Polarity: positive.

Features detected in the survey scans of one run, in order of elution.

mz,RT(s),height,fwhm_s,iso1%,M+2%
672.647,970,3.6e1,9,-,-
546.512,970,3.3e1,2,-,-
690.692,970,3.3e1,12,-,-
678.703,970,2.6e1,5,-,-
547.508,970,2.2e1,5,-,-
710.676,970,1.6e1,6,-,-
736.769,970,1.3e1,6,-,-
604.582,971,5.9e1,18,-,-
648.644,971,5.2e1,9,-,-
250.183,971,4.9e1,5,-,-
621.619,971,3.9e1,3,-,-
569.571,971,3.2e1,4,-,-
671.627,971,2.9e1,3,-,-
511.512,971,2.6e1,8,-,-
613.548,971,2.2e1,4,-,-
280.271,971,1.9e1,4,-,-
607.591,971,4.5e1,15,-,-
228.203,971,3.8e1,3,-,-
553.556,971,3.1e1,8,-,-
663.671,971,2.2e1,5,-,-
698.663,971,2.0e1,4,-,-
492.448,971,1.7e1,5,-,-
186.983,971,1.7e1,5,-,-
728.725,971,1.2e1,4,-,-
503.434,971,9.3e0,6,-,-
590.563,972,6.0e1,7,-,-
534.510,972,3.0e1,5,-,-
614.569,972,2.6e1,3,-,-
145.962,972,2.0e1,5,-,-
724.692,972,1.5e1,4,-,-
495.474,972,1.1e1,4,-,-
536.518,972,3.9e1,13,-,-
102.130,972,3.0e1,7,-,-
596.605,973,5.4e1,11,-,-
658.638,973,3.8e1,3,-,-
676.679,973,3.4e1,4,-,-
243.886,973,3.2e1,9,-,-
642.594,973,3.1e1,3,-,-
638.657,973,4.3e1,5,-,-
581.594,973,4.1e1,6,-,-
674.662,973,3.5e1,8,-,-
539.536,973,3.3e1,6,-,-
619.598,974,3.1e1,5,-,-
514.531,974,1.9e1,4,-,-
643.608,974,1.8e1,6,-,-
495.486,974,1.4e1,5,-,-
529.444,974,1.3e1,4,-,-
646.625,974,5.0e1,10,-,-
635.629,974,4.1e1,8,-,-
551.535,974,3.3e1,5,-,-
496.490,974,2.8e1,8,-,-
443.337,974,1.2e1,4,-,-
707.726,975,1.8e1,5,-,-
740.694,975,1.4e1,4,-,-
699.593,975,1.1e1,4,-,-
384.363,975,1.1e1,7,-,-
628.198,975,4.6e1,3,-,-
522.512,975,3.2e1,5,-,-
643.228,975,2.9e1,4,-,-
659.641,976,2.4e1,3,-,-
527.546,976,1.9e1,3,-,-
694.725,976,1.8e1,6,-,-
625.652,976,1.7e1,4,-,-
552.560,976,5.9e1,10,-,-
660.651,976,4.3e1,24,-,-
563.527,976,3.0e1,6,-,-
623.628,976,2.8e1,6,-,-
520.487,976,2.4e1,8,-,-
523.503,976,1.8e1,4,-,-
507.471,976,1.5e1,4,-,-
671.617,976,1.3e1,5,-,-
685.647,976,1.3e1,8,-,-
491.445,976,1.2e1,5,-,-
603.563,977,3.4e1,9,-,-
588.548,977,3.3e1,8,-,-
243.891,977,3.0e1,7,-,-
498.505,977,2.4e1,4,-,-
700.636,977,2.1e1,5,-,-
186.987,977,1.5e1,4,-,-
504.470,977,1.1e1,4,-,-
680.590,977,1.1e1,5,-,-
337.337,977,4.8e1,4,-,-
338.341,977,4.7e1,2,28,-
581.579,977,4.2e1,10,-,-
536.526,977,4.2e1,6,-,-
510.508,977,3.8e1,8,-,-
678.690,977,3.5e1,4,-,-
496.479,977,2.6e1,4,-,-
651.672,977,2.0e1,4,-,-
719.729,977,1.3e1,4,-,-
112.522,977,1.1e1,6,-,-
465.417,977,1.0e1,6,-,-
618.597,978,5.2e1,23,-,-
591.569,978,4.3e1,23,-,-
146.983,978,3.9e1,6,-,-
546.503,978,2.7e1,4,-,-
140.995,978,2.4e1,3,-,-
684.647,978,2.2e1,3,-,-
481.442,978,1.2e1,4,-,-
760.741,978,1.0e1,3,-,-
564.558,979,5.4e1,9,-,-
648.637,979,5.0e1,4,-,-
538.540,979,4.4e1,12,-,-
621.616,979,3.2e1,6,-,-
635.620,979,3.1e1,4,-,-
567.554,979,2.7e1,4,-,-
686.663,979,2.6e1,6,-,-
290.219,979,1.5e1,5,-,-
681.716,979,1.5e1,5,-,-
507.460,979,1.3e1,5,-,-
610.632,979,4.0e1,5,-,-
614.568,979,3.9e1,5,-,-
548.521,979,3.9e1,13,-,-
143.966,979,3.3e1,3,-,-
672.636,979,3.0e1,4,-,-
273.175,979,2.5e1,14,-,-
542.567,979,2.0e1,6,-,-
685.629,979,2.0e1,4,-,-
679.702,979,1.6e1,9,-,-
466.438,979,1.4e1,3,-,-
472.488,979,1.3e1,3,-,-
568.576,980,5.8e1,16,-,-
582.591,980,5.7e1,9,-,-
676.669,980,3.9e1,4,-,-
182.964,980,1.9e1,7,-,-
687.642,980,1.4e1,4,-,-
553.550,980,4.0e1,3,-,-
635.625,980,3.7e1,5,-,-
102.127,980,3.1e1,6,-,-
702.677,980,2.6e1,8,-,-
573.526,980,1.9e1,12,-,-
186.979,980,1.4e1,4,-,-
685.660,980,1.3e1,5,-,-
602.570,981,4.3e1,3,-,-
664.670,981,4.3e1,4,-,-
143.962,981,3.3e1,4,-,-
642.591,981,2.7e1,4,-,-
523.515,981,2.2e1,3,-,-
548.513,981,4.1e1,5,-,-
663.650,981,2.5e1,6,-,-
136.027,981,2.4e1,3,-,-
141.000,981,1.5e1,3,-,-
528.574,981,1.0e1,4,-,-
632.611,982,5.5e1,17,-,-
636.642,982,5.4e1,4,-,-
524.521,982,3.8e1,10,-,-
534.497,982,3.1e1,4,-,-
508.485,982,2.4e1,5,-,-
716.693,982,2.3e1,5,-,-
505.443,982,1.7e1,7,-,-
732.719,982,1.7e1,4,-,-
497.483,982,1.5e1,10,-,-
644.626,982,3.1e1,3,-,-
677.674,982,2.6e1,4,-,-
680.693,982,2.3e1,6,-,-
584.620,982,2.0e1,3,-,-
517.455,982,1.5e1,7,-,-
142.992,982,1.1e1,6,-,-
727.623,982,1.0e1,5,-,-
124.083,982,1.0e1,4,-,-
146.985,983,3.6e1,3,-,-
606.603,983,5.7e1,6,-,-
605.582,983,3.9e1,6,-,-
522.502,983,3.6e1,6,-,-
574.536,983,3.3e1,8,-,-
642.600,983,2.9e1,4,-,-
572.529,983,2.4e1,3,-,-
141.972,983,2.0e1,5,-,-
498.499,983,1.6e1,6,-,-
105.955,983,1.5e1,3,-,-
503.435,983,1.3e1,6,-,-
102.072,983,1.2e1,5,-,-
602.557,984,3.8e1,3,-,-
551.531,984,3.7e1,7,-,-
573.508,984,2.6e1,6,-,-
654.604,984,2.0e1,5,-,-
186.986,984,1.3e1,3,-,-
338.348,984,4.7e1,12,-,-
562.541,984,4.2e1,8,-,-
662.656,984,4.1e1,10,-,-
143.966,984,2.9e1,3,-,-
547.497,984,2.2e1,6,-,-
704.701,984,2.1e1,4,-,-
597.636,984,1.8e1,5,-,-
492.448,984,1.4e1,4,-,-
590.563,985,5.5e1,15,-,-
721.380,985,4.4e1,3,-,-
660.636,985,3.3e1,6,-,-
603.556,985,3.2e1,5,-,-
587.532,985,2.3e1,9,-,-
557.495,985,1.9e1,4,-,-
703.683,985,1.6e1,3,-,-
574.528,985,3.2e1,6,-,-
103.958,985,3.1e1,29,-,-
534.503,985,2.9e1,7,-,-
598.614,985,2.5e1,4,-,-
520.479,985,2.4e1,4,-,-
533.474,985,1.9e1,4,-,-
714.726,985,1.3e1,5,-,-
199.180,985,1.0e1,6,-,-
619.594,986,3.1e1,8,-,-
243.897,986,2.8e1,4,-,-
553.548,986,2.4e1,4,-,-
601.539,986,2.3e1,10,-,-
480.457,986,1.9e1,6,-,-
691.708,986,1.7e1,4,-,-
736.760,986,1.6e1,5,-,-
301.150,986,1.2e1,6,-,-
507.275,986,1.0e1,8,-,-
593.587,986,4.0e1,13,-,-
338.343,986,3.8e1,6,-,-
614.560,986,3.7e1,6,-,-
579.569,986,3.5e1,6,-,-
136.023,986,3.0e1,18,-,-
539.544,986,2.3e1,6,-,-
720.716,986,2.0e1,6,-,-
668.609,986,1.9e1,6,-,-
391.298,986,1.8e1,4,-,-
506.465,986,1.7e1,8,-,-
494.471,986,1.7e1,5,-,-
467.430,986,1.6e1,4,-,-
687.666,986,1.5e1,4,-,-
577.539,987,3.3e1,4,-,-
637.639,987,3.1e1,5,-,-
522.510,987,3.0e1,7,-,-
569.588,987,2.4e1,5,-,-
624.203,987,3.7e1,7,-,-
567.575,987,3.3e1,4,-,-
273.173,987,2.7e1,4,-,-
143.961,987,2.6e1,4,-,-
599.521,987,2.3e1,6,-,-
625.195,987,1.5e1,5,-,-
535.505,988,3.5e1,8,-,-
629.587,988,2.2e1,5,-,-
732.746,988,1.5e1,6,-,-
620.607,988,5.6e1,8,-,-
617.582,988,3.7e1,8,-,-
648.644,988,3.7e1,4,-,-
678.699,988,3.3e1,5,-,-
575.538,988,2.7e1,5,-,-
487.369,988,1.4e1,5,-,-
514.532,988,1.4e1,3,-,-
226.958,988,1.1e1,3,-,-
580.584,989,6.1e1,12,-,-
566.566,989,5.7e1,3,-,-
611.188,989,5.0e1,8,-,-
552.560,989,4.8e1,6,-,-
624.644,989,4.5e1,13,-,-
623.632,989,2.9e1,5,-,-
651.660,989,2.7e1,5,-,-
406.338,989,2.4e1,12,-,-
339.352,989,1.3e1,6,-,-
614.186,989,1.0e1,4,-,-
589.555,989,2.6e1,3,-,-
561.520,989,2.4e1,9,-,-
149.027,989,1.0e1,5,-,-
604.589,990,4.8e1,12,-,-
616.581,990,4.4e1,14,-,-
563.541,990,2.9e1,5,-,-
645.606,990,2.2e1,5,-,-
243.886,990,1.4e1,6,-,-
596.611,991,4.8e1,17,-,-
662.653,991,4.5e1,3,-,-
602.555,991,4.0e1,5,-,-
525.525,991,1.9e1,6,-,-
584.520,991,1.5e1,7,-,-
554.572,991,3.6e1,4,-,-
658.626,991,3.6e1,9,-,-
589.542,991,3.0e1,4,-,-
678.677,991,3.0e1,4,-,-
647.629,991,2.7e1,5,-,-
560.524,991,2.6e1,7,-,-
391.287,991,1.8e1,3,-,-
105.954,991,1.0e1,4,-,-
622.624,992,5.2e1,2,-,-
564.559,992,4.2e1,9,-,-
157.091,992,1.9e1,5,-,-
544.485,992,1.9e1,6,-,-
545.477,992,1.8e1,4,-,-
641.567,992,1.6e1,4,-,-
476.432,992,1.0e1,5,-,-
588.541,992,3.0e1,5,-,-
663.656,992,2.6e1,7,-,-
520.487,992,2.2e1,8,-,-
112.088,992,1.9e1,9,-,-
182.973,992,1.6e1,4,-,-
492.448,992,1.3e1,4,-,-
173.080,992,1.1e1,3,-,-
576.551,993,5.4e1,14,-,-
649.646,993,3.1e1,7,-,-
581.593,993,2.9e1,5,-,-
676.670,993,2.9e1,3,-,-
621.623,993,2.9e1,5,-,-
570.476,993,2.0e1,3,-,-
558.510,993,1.6e1,7,-,-
479.426,993,1.0e1,4,-,-
149.937,993,1.0e1,4,-,-
628.580,993,2.8e1,7,-,-
726.701,993,1.3e1,5,-,-
565.553,994,3.2e1,3,-,-
601.552,994,2.8e1,4,-,-
686.660,994,2.0e1,5,-,-
509.486,994,2.0e1,3,-,-
546.517,994,1.8e1,3,-,-
215.130,994,1.8e1,4,-,-
484.497,994,1.6e1,7,-,-
229.143,994,1.5e1,7,-,-
683.604,994,1.4e1,4,-,-
634.613,994,5.0e1,5,-,-
646.625,994,4.9e1,8,-,-
600.540,994,2.8e1,4,-,-
704.699,994,2.5e1,3,-,-
184.990,994,2.4e1,9,-,-
556.586,994,1.5e1,7,-,-
746.709,994,1.4e1,5,-,-
621.610,995,3.7e1,8,-,-
602.565,995,3.3e1,7,-,-
595.591,995,3.0e1,5,-,-
617.573,995,2.6e1,6,-,-
653.668,995,2.0e1,5,-,-
171.156,995,1.4e1,5,-,-
606.596,995,6.1e1,6,-,-
648.639,995,4.9e1,7,-,-
550.535,995,4.5e1,12,-,-
664.682,995,3.3e1,9,-,-
561.530,995,2.3e1,6,-,-
691.700,995,1.6e1,4,-,-
494.474,995,1.2e1,4,-,-
579.568,996,3.4e1,7,-,-
563.535,996,3.1e1,5,-,-
574.537,996,2.9e1,2,-,-
672.643,996,2.6e1,5,-,-
707.699,996,1.5e1,6,-,-
632.610,996,4.8e1,8,-,-
658.629,996,3.1e1,4,-,-
540.553,996,3.1e1,9,-,-
635.614,996,2.8e1,4,-,-
609.616,996,2.8e1,3,-,-
539.533,996,2.3e1,13,-,-
259.162,996,1.4e1,6,-,-
497.486,996,1.3e1,5,-,-
102.090,997,2.8e1,8,-,-
338.351,997,2.7e1,3,-,-
542.555,997,2.1e1,5,-,-
555.577,997,1.7e1,7,-,-
490.443,997,1.2e1,4,-,-
636.643,997,5.1e1,13,-,-
548.523,997,3.1e1,10,-,-
644.617,997,3.1e1,5,-,-
674.664,997,3.0e1,16,40,-
642.590,997,2.8e1,4,-,-
504.454,997,1.5e1,6,-,-
590.571,998,4.2e1,4,-,-
627.561,998,1.9e1,5,-,-
141.003,998,1.1e1,6,-,-
112.107,998,1.1e1,3,-,-
520.477,998,2.4e1,6,-,-
631.594,998,2.3e1,12,-,-
496.497,998,1.9e1,6,-,-
103.962,998,1.9e1,3,-,-
477.417,998,1.2e1,3,-,-
547.491,999,2.3e1,5,-,-
572.511,999,2.0e1,5,-,-
170.098,999,1.3e1,6,-,-
167.039,1000,5.2e1,4,-,-
660.646,1000,3.4e1,5,-,-
136.028,1000,2.5e1,9,-,-
532.492,1000,2.2e1,11,-,-
622.622,1000,4.7e1,6,-,-
564.549,1000,4.4e1,11,-,-
590.562,1000,3.8e1,2,-,-
670.638,1000,2.8e1,8,-,-
674.659,1000,2.6e1,7,-,-
143.964,1000,1.4e1,4,-,-
438.381,1000,1.2e1,5,-,-
265.973,1000,1.1e1,5,-,-
595.609,1001,3.0e1,5,-,-
600.551,1001,2.3e1,5,-,-
534.502,1001,2.2e1,2,-,-
689.702,1001,1.6e1,3,-,-
527.544,1001,1.1e1,5,-,-
566.566,1001,5.6e1,4,-,-
620.624,1001,4.1e1,5,-,-
619.591,1001,3.3e1,8,-,-
537.509,1001,2.5e1,10,-,-
535.499,1001,1.9e1,5,-,-
494.484,1001,1.9e1,6,-,-
620.610,1002,5.6e1,7,-,-
550.534,1002,3.1e1,4,-,-
669.648,1002,1.7e1,5,-,-
226.954,1002,1.7e1,5,-,-
581.582,1002,3.4e1,7,-,-
700.669,1002,2.9e1,5,-,-
628.593,1002,2.3e1,6,-,-
525.524,1002,2.3e1,9,-,-
584.524,1002,1.6e1,6,-,-
146.983,1003,4.4e1,13,-,-
664.664,1003,3.6e1,7,-,-
591.575,1003,2.7e1,6,-,-
582.598,1003,4.9e1,9,-,-
